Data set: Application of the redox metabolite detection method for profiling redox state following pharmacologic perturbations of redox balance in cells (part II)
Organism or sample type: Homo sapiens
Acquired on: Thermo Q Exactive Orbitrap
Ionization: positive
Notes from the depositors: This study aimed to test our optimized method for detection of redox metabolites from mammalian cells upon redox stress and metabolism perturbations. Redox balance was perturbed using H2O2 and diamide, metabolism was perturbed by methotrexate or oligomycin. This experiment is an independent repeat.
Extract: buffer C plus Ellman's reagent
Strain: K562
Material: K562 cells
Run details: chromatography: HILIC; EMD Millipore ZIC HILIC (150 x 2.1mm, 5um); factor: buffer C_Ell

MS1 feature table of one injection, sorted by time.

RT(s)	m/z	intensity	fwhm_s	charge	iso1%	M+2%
506	228.144	8.8e5	11	-	-	-
506	174.087	8.7e5	15	-	-	-
506	284.196	6.2e5	32	1	14	-
506	322.106	4.6e5	13	-	-	-
506	383.399	2.7e5	17	-	-	-
506	192.086	2.3e5	17	-	-	-
506	252.143	1.7e5	11	-	-	-
506	521.013	1.7e5	19	-	-	-
506	236.112	1.6e5	13	-	-	-
506	129.066	1.5e5	15	-	-	-
506	210.089	1.4e5	13	-	-	-
506	166.086	1.2e5	48	-	-	-
506	172.060	1.1e5	22	-	-	-
506	378.942	1.0e5	26	-	-	-
506	130.142	9.2e4	11	-	-	-
506	223.092	8.9e4	11	-	-	-
506	290.123	8.5e4	19	-	-	-
508	362.968	1.0e6	28	-	-	-
508	364.062	1.0e6	11	1	14	10
508	165.076	9.9e5	11	-	-	-
508	187.107	9.3e5	13	-	-	-
508	255.118	7.5e5	11	-	-	-
508	238.092	7.1e5	11	-	-	-
508	146.081	6.6e5	15	-	-	-
508	233.063	6.4e5	17	-	-	-
508	134.081	6.2e5	13	-	-	-
508	702.947	4.1e5	24	1	24	-
508	286.149	3.9e5	11	-	-	-
508	228.107	2.8e5	11	-	-	-
508	298.096	2.7e5	50	-	-	-
508	200.113	2.6e5	11	-	-	-
508	202.034	2.5e5	11	-	-	-
508	228.195	2.3e5	78	-	-	-
508	256.138	2.2e5	9	-	-	-
508	265.102	1.8e5	17	-	-	-
508	164.091	1.6e5	19	-	-	-
508	349.099	1.5e5	15	-	-	-
508	244.190	1.5e5	76	-	-	-
508	221.042	1.3e5	22	-	-	-
508	397.978	1.3e5	22	-	-	-
508	160.060	1.2e5	17	-	-	-
508	696.938	1.2e5	13	-	-	-
508	190.071	1.1e5	17	-	-	-
508	391.283	1.1e5	69	-	-	-
508	201.039	1.1e5	9	-	-	-
508	150.058	9.1e4	13	-	-	-
508	142.086	8.1e4	13	-	-	-
508	364.964	7.8e4	15	-	-	-
508	246.000	7.5e4	32	-	-	-
510	401.213	9.1e5	19	1	18	-
510	209.076	8.2e5	13	-	-	-
510	191.102	8.1e5	11	-	-	-
510	129.054	5.9e5	11	-	-	-
510	337.160	5.8e5	11	-	-	-
510	219.097	5.3e5	15	-	-	-
510	144.029	5.2e5	11	-	-	-
510	147.065	4.6e5	13	-	-	-
510	148.060	4.5e5	15	-	-	-
510	147.029	4.3e5	9	-	-	-
510	231.097	4.2e5	19	-	-	-
510	351.157	3.4e5	15	-	-	-
510	195.105	3.4e5	26	-	-	-
510	299.134	3.2e5	13	-	-	-
510	159.051	3.2e5	9	-	-	-
510	346.124	3.1e5	15	-	-	-
510	204.086	3.0e5	13	-	-	-
510	302.070	2.7e5	9	-	-	-
510	191.066	2.7e5	13	-	-	-
510	294.117	2.6e5	11	-	-	-
510	212.105	2.5e5	11	-	-	-
510	161.096	2.5e5	130	-	-	-
510	192.065	2.5e5	9	-	-	-
510	167.034	2.3e5	11	-	-	-
510	111.044	2.1e5	11	-	-	-
510	330.058	2.1e5	11	-	-	-
510	181.033	2.0e5	11	-	-	-
510	230.113	1.9e5	19	-	-	-
510	414.005	1.8e5	9	-	-	-
510	99.044	1.8e5	9	-	-	-
510	187.060	1.7e5	9	-	-	-
510	157.013	1.7e5	9	-	-	-
510	384.950	1.7e5	9	-	-	-
510	313.175	1.6e5	17	-	-	-
510	368.106	1.6e5	9	-	-	-
510	234.184	1.6e5	15	-	-	-
510	128.034	1.6e5	11	-	-	-
510	196.081	1.4e5	9	-	-	-
510	244.117	1.3e5	17	-	-	-
510	762.590	1.3e5	28	-	-	-
510	234.108	9.2e4	11	-	-	-
512	146.045	1.0e6	11	-	-	-
512	446.053	1.0e6	11	-	-	-
512	196.073	1.0e6	17	-	-	-
512	336.052	9.8e5	11	-	-	-
512	144.065	8.9e5	11	-	-	-
512	342.043	8.1e5	11	-	-	-
512	285.046	8.1e5	13	-	-	-
512	444.056	7.5e5	13	-	-	-
512	156.029	7.5e5	11	-	-	-
512	177.043	7.2e5	11	-	-	-
512	178.071	6.9e5	11	-	-	-
512	179.040	6.7e5	11	-	-	-
512	499.056	6.4e5	11	-	-	-
512	194.084	5.6e5	19	-	-	-
512	283.049	5.5e5	9	-	-	-
512	719.056	5.0e5	11	-	-	-
512	275.134	4.7e5	15	-	-	-
512	287.043	4.6e5	11	-	-	-
512	501.053	4.6e5	9	-	-	-
512	497.059	4.5e5	11	-	-	-
512	223.081	4.5e5	9	-	-	-
512	109.028	4.5e5	9	-	-	-
512	257.066	4.5e5	9	-	-	-
512	513.125	4.3e5	13	-	-	-
512	391.053	4.0e5	11	-	-	-
512	393.050	3.8e5	11	-	-	-
512	264.053	3.7e5	9	-	-	-
512	111.008	3.4e5	11	-	-	-
512	212.084	3.3e5	13	-	-	-
512	450.047	2.8e5	9	-	-	-
512	707.073	2.8e5	11	-	-	-
512	233.026	2.8e5	11	-	-	-
512	442.059	2.7e5	11	-	-	-
512	414.177	2.3e5	9	-	-	-
512	203.065	2.3e5	11	-	-	-
512	503.050	2.1e5	11	-	-	-
512	395.046	2.1e5	9	-	-	-
512	721.053	1.9e5	9	-	-	-
512	181.037	1.9e5	11	-	-	-
512	389.056	1.7e5	9	-	-	-
512	169.049	1.7e5	9	-	-	-
512	353.054	1.5e5	11	-	-	-
512	126.055	1.4e5	11	-	-	-
512	139.050	1.4e5	48	-	-	-
515	230.095	1.0e6	13	-	-	-
515	219.026	8.9e5	9	-	-	-
515	292.102	8.1e5	15	-	-	-
515	286.139	6.3e5	21	-	-	-
515	448.050	6.1e5	13	-	-	-
515	142.047	5.1e5	9	-	-	-
515	386.145	4.4e5	13	-	-	-
515	204.097	1.9e5	11	-	-	-
515	289.040	1.8e5	9	-	-	-
515	213.094	1.7e5	15	-	-	-
515	294.054	1.7e5	43	-	-	-
515	495.062	1.6e5	11	-	-	-
515	360.139	1.6e5	9	-	-	-
515	789.617	1.2e5	30	-	-	-
517	375.198	1.0e6	11	-	-	-
517	84.044	4.9e5	13	-	-	-
517	390.104	4.7e5	9	-	-	-
517	221.063	3.9e5	6	-	-	-
517	86.060	3.8e5	26	-	-	-
517	89.107	3.5e5	17	-	-	-
517	625.737	3.2e5	37	1	50	-
517	86.096	3.2e5	11	-	-	-
517	317.181	3.1e5	11	-	-	-
517	332.146	2.7e5	9	-	-	-
517	193.094	2.7e5	9	-	-	-
517	787.601	2.0e5	19	-	-	-
517	248.016	2.0e5	13	-	-	-
517	373.207	2.0e5	11	-	-	-
519	125.076	8.9e5	13	-	-	-
519	170.096	3.9e5	69	-	-	-
519	203.223	1.9e5	13	-	-	-
519	308.217	1.1e5	4	-	-	-
521	446.158	7.9e5	21	-	-	-
521	138.066	6.1e5	13	-	-	-
521	118.079	4.8e5	9	-	-	-
523	336.086	1.0e6	13	-	-	-
523	71.073	3.7e5	9	-	-	-
525	486.220	6.0e5	13	-	-	-
525	284.106	5.3e5	17	-	-	-
528	666.130	7.0e5	17	-	-	-
528	131.870	5.2e5	11	-	-	-
528	132.284	4.3e5	15	-	-	-
528	86.096	3.9e5	17	-	-	-
530	87.079	7.6e5	11	-	-	-
530	87.055	7.4e5	15	-	-	-
530	72.055	6.9e5	17	-	-	-
534	112.112	6.6e5	45	-	-	-
534	195.122	2.9e5	30	-	-	-
536	158.165	5.7e5	91	-	-	-
536	83.060	5.5e5	13	-	-	-
536	152.047	4.7e5	45	-	-	-
536	133.062	3.7e5	6	-	-	-
538	202.180	6.9e5	17	-	-	-
538	391.101	6.8e5	9	-	-	-
538	951.041	6.4e5	13	3	103	-
538	118.079	4.8e5	17	-	-	-
538	518.041	3.6e5	9	-	-	-
538	143.995	3.3e5	11	-	-	-
538	855.737	2.7e5	9	-	-	-
538	244.165	2.5e5	9	-	-	-
538	112.087	1.4e5	11	-	-	-
540	204.043	8.5e5	13	-	-	-
540	213.098	8.5e5	49	-	-	-
540	234.076	7.5e5	11	-	-	-
540	298.115	7.0e5	9	-	-	-
540	156.083	6.0e5	9	-	-	-
